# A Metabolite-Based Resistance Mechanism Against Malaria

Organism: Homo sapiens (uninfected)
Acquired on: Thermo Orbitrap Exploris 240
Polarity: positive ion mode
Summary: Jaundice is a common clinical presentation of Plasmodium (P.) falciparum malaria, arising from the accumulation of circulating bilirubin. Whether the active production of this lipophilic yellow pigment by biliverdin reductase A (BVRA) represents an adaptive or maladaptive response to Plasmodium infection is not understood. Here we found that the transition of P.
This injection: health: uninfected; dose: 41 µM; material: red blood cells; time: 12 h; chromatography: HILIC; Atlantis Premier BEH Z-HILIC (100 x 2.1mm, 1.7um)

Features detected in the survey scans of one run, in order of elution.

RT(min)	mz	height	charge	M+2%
0.80	329.1490	4.7e5	-	-
0.80	119.0833	3.5e5	-	-
0.80	119.0853	3.0e5	-	-
0.80	387.1796	2.9e5	-	-
0.80	457.2374	2.7e5	-	-
0.80	244.2266	2.7e5	-	-
0.80	295.1172	1.8e5	-	-
0.80	135.0779	1.5e5	-	-
0.81	269.1281	5.9e5	-	-
0.81	322.2583	4.1e5	-	-
0.81	293.1955	3.5e5	-	-
0.81	367.2683	3.1e5	-	-
0.81	485.2685	2.7e5	-	-
0.81	324.2375	2.5e5	-	-
0.81	368.2638	2.5e5	-	-
0.81	318.2270	2.1e5	-	-
0.81	310.2219	2.1e5	-	-
0.81	356.2426	1.7e5	-	-
0.81	627.1733	1.6e5	-	-
0.81	392.2172	1.6e5	-	-
0.83	244.1539	1.5e5	-	-
0.84	214.1798	4.5e5	-	-
0.84	479.2043	3.3e5	-	-
0.84	624.1696	2.2e5	-	-
0.84	184.0964	2.0e5	-	-
0.84	478.1964	1.8e5	-	-
0.84	272.1124	1.8e5	-	-
0.84	194.0808	1.7e5	-	-
0.84	626.1662	1.4e5	-	-
0.86	226.1798	6.5e5	-	-
0.86	345.1439	6.5e5	-	-
0.86	80.0493	4.9e5	-	-
0.86	296.2426	4.4e5	-	-
0.86	375.1544	4.0e5	-	-
0.86	377.1701	3.4e5	-	-
0.86	200.1642	2.8e5	-	-
0.86	560.3812	2.6e5	-	-
0.86	665.2441	2.4e5	-	-
0.86	299.1386	2.3e5	-	-
0.86	516.3553	2.2e5	-	-
